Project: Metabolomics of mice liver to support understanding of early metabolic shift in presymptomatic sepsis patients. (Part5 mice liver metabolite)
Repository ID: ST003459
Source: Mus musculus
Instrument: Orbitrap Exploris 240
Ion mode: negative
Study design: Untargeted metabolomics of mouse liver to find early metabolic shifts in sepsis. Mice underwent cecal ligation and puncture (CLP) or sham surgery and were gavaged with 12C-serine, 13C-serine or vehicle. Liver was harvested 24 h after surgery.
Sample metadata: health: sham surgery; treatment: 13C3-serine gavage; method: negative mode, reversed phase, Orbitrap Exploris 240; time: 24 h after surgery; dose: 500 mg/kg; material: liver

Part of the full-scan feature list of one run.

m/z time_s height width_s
532.282 427 4.8e4 3
541.286 428 1.1e5 3
303.138 428 8.6e4 3
473.298 428 8.6e4 4
200.129 428 6.1e4 3
427.293 428 5.6e4 4
463.270 428 5.6e4 4
253.145 428 5.3e4 3
666.420 428 4.6e4 2
697.394 428 4.5e4 3
443.288 429 2.7e5 3
350.981 429 6.1e4 3
557.281 429 5.4e4 4
213.015 429 4.9e4 5
552.320 429 1.3e5 3
243.124 429 6.0e4 5
591.315 430 2.7e5 3
498.330 430 2.6e5 3
908.456 430 9.0e4 3
486.207 430 7.5e4 3
343.139 430 5.2e4 3
485.223 431 2.8e5 3
407.207 431 1.9e5 3
552.214 431 1.8e5 3
415.237 431 1.7e5 3
371.230 431 1.7e5 3
417.235 431 1.5e5 3
434.226 431 1.2e5 3
456.180 431 1.1e5 3
424.243 431 1.0e5 3
490.217 431 1.0e5 3
666.207 431 1.0e5 3
588.191 431 9.2e4 3
492.231 431 7.6e4 3
615.210 431 7.1e4 3
598.220 431 6.7e4 3
455.173 431 5.8e4 3
694.375 431 1.1e5 3
195.103 431 8.9e4 3
151.113 431 6.9e4 3
582.276 431 6.9e4 4
130.937 431 5.9e4 5
504.260 431 5.3e4 2
398.191 431 5.2e4 3
119.908 431 4.9e4 13
83.014 431 4.8e4 3
388.245 431 4.6e4 4
102.934 431 4.6e4 5
621.305 432 1.7e5 3
394.902 432 1.2e5 30
167.928 432 7.2e4 20
413.277 432 6.5e4 3
570.333 433 7.3e4 3
319.130 433 8.8e4 3
375.166 433 5.1e4 3
211.098 434 3.5e5 5
167.108 434 1.0e5 3
520.192 434 9.9e4 3
294.982 434 5.1e4 3
507.283 434 4.8e4 5
575.270 434 4.7e4 5
684.393 435 2.1e5 3
185.082 435 2.0e5 4
183.005 435 1.3e5 3
360.239 435 1.1e5 3
720.353 435 1.5e5 3
730.382 435 1.5e5 3
674.365 435 1.3e5 3
798.369 435 1.2e5 3
747.372 435 1.2e5 3
249.032 435 1.1e5 3
752.382 435 8.9e4 3
701.384 435 8.8e4 3
910.526 435 8.1e4 3
603.336 435 7.6e4 3
557.331 435 7.3e4 3
400.246 435 7.2e4 3
638.389 435 7.1e4 3
593.307 435 6.3e4 3
743.359 435 5.9e4 3
671.323 435 4.9e4 3
390.240 436 3.3e5 5
309.963 436 2.0e5 3
504.233 436 6.5e4 4
299.935 436 6.0e4 3
486.273 437 8.1e4 3
459.283 437 5.4e4 3
299.096 437 5.0e4 5
241.039 437 1.7e5 3
125.097 437 1.4e5 3
339.956 437 1.3e5 3
332.020 437 9.1e4 3
209.079 437 8.4e4 3
429.251 437 8.3e4 5
287.023 437 7.5e4 3
224.027 437 7.0e4 3
243.124 437 6.2e4 7
276.994 437 5.0e4 3
102.934 437 4.7e4 7
225.025 437 4.5e4 3
768.415 439 5.6e4 3
487.314 439 9.2e4 2
348.051 439 7.5e4 3
255.070 439 6.9e4 3
424.225 439 6.5e4 3
555.302 439 5.5e4 3
441.309 439 4.9e4 3
271.166 440 7.3e4 3
402.261 440 6.4e4 4
734.410 441 2.4e5 3
717.395 441 1.7e5 3
145.087 441 7.8e4 3
759.878 441 5.1e4 3
824.931 441 1.1e5 3
303.145 441 8.8e4 3
214.145 442 3.2e5 3
231.124 442 3.2e5 3
199.098 443 1.1e5 3
388.228 443 4.7e4 4
236.096 443 3.5e5 3
465.182 443 2.1e5 3
579.175 443 1.1e5 3
371.255 443 1.0e5 3
511.187 443 9.9e4 3
501.158 443 9.8e4 3
255.062 443 8.6e4 3
528.178 443 7.7e4 3
357.196 443 7.3e4 3
259.119 443 5.3e4 3
241.073 444 1.7e5 3
625.430 444 1.7e5 3
671.436 444 1.3e5 3
241.039 444 9.3e4 3
434.233 444 6.5e4 4
224.027 444 5.7e4 3
102.934 444 4.5e4 5
225.025 444 4.5e4 3
185.082 445 1.2e5 3
599.274 445 3.0e5 3
521.258 445 2.5e5 3
548.277 445 1.9e5 3
523.254 445 8.2e4 3
210.077 446 8.0e4 3
251.129 447 6.3e4 3
243.171 447 5.9e4 3
299.027 447 1.4e5 3
416.277 448 2.5e5 3
370.271 448 1.3e5 3
403.198 448 4.5e4 4
165.979 449 2.2e5 4
159.103 449 6.2e4 3
512.269 451 1.4e5 3
168.103 451 7.3e4 2
514.285 452 8.1e4 3
185.118 452 1.2e5 3
655.368 452 6.6e4 3
269.085 452 5.9e4 3
102.934 452 5.3e4 5
188.951 453 6.9e4 3
294.065 453 6.9e4 3
190.948 453 6.3e4 2
417.213 454 9.3e4 3
250.976 455 2.3e5 3
134.987 455 1.4e5 3
345.156 456 1.1e5 3
287.150 456 7.8e4 3
152.035 456 6.1e4 3
159.103 457 5.9e4 3
221.082 458 9.1e4 3
133.906 460 4.8e4 7
325.166 460 4.6e4 10
431.229 460 2.8e5 3
403.954 460 6.4e4 7
413.191 461 6.3e4 3
329.086 462 1.5e5 3
415.234 462 5.3e4 3
529.803 463 2.6e5 3
387.099 463 2.1e5 3
173.118 463 1.2e5 3
433.104 463 7.7e4 3
283.101 463 6.3e4 3
199.134 464 2.0e5 4
298.047 464 1.3e5 3
342.101 464 7.6e4 3
249.113 464 1.5e5 4
281.027 464 1.5e5 3
227.129 464 1.1e5 3
299.044 464 8.3e4 5
315.058 464 6.6e4 5
223.028 464 6.5e4 5
102.934 464 6.4e4 11
133.906 465 6.8e4 4
440.041 465 5.9e4 3
211.134 465 4.6e4 6
426.968 466 1.2e5 3
416.207 466 8.1e4 3
348.220 466 7.8e4 3
223.902 466 6.7e4 9
316.948 466 1.1e5 80
327.164 466 4.7e4 3
253.144 467 1.3e5 3
459.980 468 1.3e5 3
193.087 468 9.6e4 3
471.837 468 5.9e4 71
393.894 468 5.3e4 70
442.167 468 4.8e4 20
610.810 469 5.0e4 57
396.960 469 2.5e5 3
381.987 469 1.6e5 3
451.970 469 8.5e4 3
309.173 469 4.9e4 10
152.978 469 4.9e4 39
223.901 470 7.4e4 5
324.835 470 5.0e4 70
462.878 471 9.9e4 62
229.145 471 1.0e5 3
688.752 471 6.5e4 32
257.919 471 4.8e4 32
219.951 472 8.6e4 4
197.963 473 1.3e5 137
514.285 473 1.9e5 3
102.934 473 6.3e4 9
315.182 474 9.1e4 3
219.950 475 9.7e4 12
223.901 475 7.5e4 10
530.867 475 7.2e4 51
384.935 475 6.6e4 78
129.976 477 1.1e5 77
738.767 477 4.8e4 55
619.767 477 4.9e4 74
428.070 478 2.2e5 3
438.098 478 2.1e5 3
239.067 478 1.3e5 4
407.169 478 9.9e4 3
418.041 478 8.0e4 3
223.134 478 6.2e4 3
430.067 478 5.7e4 3
598.854 478 4.5e4 62
180.067 479 6.0e4 3
435.206 479 1.2e5 3
571.321 479 4.6e4 3
608.809 480 1.2e5 74
542.822 480 9.1e4 60
250.884 480 5.1e4 68
458.862 480 4.6e4 25
239.129 481 2.8e5 3
331.249 481 2.7e5 3
195.139 481 8.7e4 3
437.222 481 5.4e4 5
473.996 482 1.1e5 5
102.934 482 6.8e4 9
496.790 482 4.5e4 22
429.988 483 1.5e5 3
194.082 483 9.0e4 3
223.901 483 8.6e4 8
243.160 483 1.5e5 3
464.803 483 4.6e4 66
462.805 485 9.6e4 75
271.929 485 8.4e4 61
102.934 485 6.6e4 3
622.761 485 5.7e4 42
601.324 485 1.2e5 3
435.206 485 6.9e4 3
660.168 485 6.0e4 3
328.904 486 8.9e4 78
476.831 486 5.8e4 67
390.044 487 3.3e5 3
334.010 487 1.9e5 3
344.038 487 1.4e5 3
362.049 487 1.0e5 3
382.012 487 8.3e4 3
394.085 487 6.3e4 3
147.947 487 5.1e4 25
227.165 487 1.2e5 3
346.054 487 7.5e4 3
404.114 487 6.1e4 2
336.026 487 6.1e4 3
686.752 488 9.9e4 71
102.934 488 8.2e4 4
548.798 488 6.1e4 51
440.886 489 6.6e4 48
193.877 490 2.3e5 64
540.822 490 2.1e5 76
164.836 490 6.8e4 20
622.707 492 6.5e4 41
439.888 492 6.1e4 74
508.874 492 4.8e4 31
328.827 493 1.3e5 65
446.161 493 5.5e4 61
165.933 493 4.6e4 55
102.933 494 6.6e4 5
295.138 494 5.1e4 7
676.797 494 6.4e4 75
219.951 495 1.1e5 18
396.891 495 8.0e4 78
101.941 496 3.0e5 61
205.840 496 2.7e5 53
119.908 496 2.1e5 5
142.914 496 1.8e5 17
163.847 496 1.2e5 49
186.904 496 1.2e5 7
293.885 496 1.0e5 49
223.901 496 1.0e5 12
121.905 496 8.6e4 4
180.906 496 8.3e4 49
163.897 496 8.0e4 32
446.906 496 6.7e4 34
200.859 496 6.0e4 3
127.942 496 5.0e4 60
171.947 496 4.8e4 42
358.841 496 4.5e4 53
470.979 496 2.0e5 3
159.897 496 1.2e5 53
161.850 496 1.1e5 45
456.006 496 9.2e4 3
310.931 496 9.1e4 69
302.912 496 5.4e4 50
241.914 496 5.3e4 3
601.762 497 7.5e4 35
589.762 497 6.1e4 34
617.767 497 4.7e4 11
474.835 498 1.4e5 76
362.941 498 5.6e4 47
307.856 499 2.7e5 66
724.703 499 5.3e4 44
534.781 500 5.5e4 58
443.831 500 1.2e5 70
316.875 500 7.7e4 78
237.873 500 5.0e4 51
219.951 501 8.6e4 6
210.867 501 5.7e4 20
204.018 501 4.7e4 58
618.764 502 2.0e5 76
223.901 502 1.1e5 11
620.763 502 1.1e5 74
102.934 502 8.6e4 13
271.893 502 7.3e4 62
411.881 502 6.3e4 12
219.845 502 5.4e4 53
93.909 502 5.1e4 34
476.776 503 1.9e5 76
294.954 503 5.4e4 69
206.855 503 5.1e4 51
326.830 504 3.3e5 66
388.874 504 1.3e5 64
191.860 504 6.0e4 45
343.260 504 2.8e5 3
183.848 504 1.9e5 60
514.894 504 5.6e4 21
437.222 504 5.5e4 3
172.894 504 5.3e4 49
88.933 504 5.3e4 54
222.901 504 5.1e4 32
219.863 505 1.4e5 53
592.836 505 6.7e4 37
754.740 505 4.9e4 76
660.824 505 4.9e4 55
283.856 505 4.6e4 43
328.213 506 1.3e5 3
478.777 506 5.6e4 78
161.894 506 4.5e4 59
289.934 506 2.7e5 54
158.908 506 2.1e5 55
214.867 506 1.2e5 48
213.873 506 1.1e5 49
123.878 506 1.1e5 43
134.895 506 9.3e4 5
212.911 506 9.1e4 3
281.903 506 8.6e4 34
228.908 506 7.8e4 35
286.052 506 7.6e4 3
121.905 506 6.6e4 7
200.859 506 6.5e4 5
241.914 506 5.5e4 6
302.874 506 4.9e4 21
158.939 506 4.7e4 60
199.900 506 4.5e4 50
129.867 507 1.5e5 45
325.833 507 6.5e4 28
485.069 507 5.7e4 3
452.923 507 5.0e4 68
793.691 507 4.9e4 11
197.902 507 4.8e4 36
190.888 507 4.6e4 59
349.836 508 1.7e5 62
404.846 508 1.6e5 74
299.234 508 8.7e4 3
484.789 508 8.7e4 74
212.882 508 5.0e4 21
239.903 508 8.4e4 66
310.857 508 5.7e4 45
521.774 509 1.1e5 72
102.934 509 8.3e4 19
402.867 509 4.7e4 59
248.904 510 3.1e5 53
157.899 510 2.2e5 56
230.843 510 1.1e5 45
237.931 510 6.4e4 13
263.866 510 4.7e4 28
253.919 510 1.7e5 63
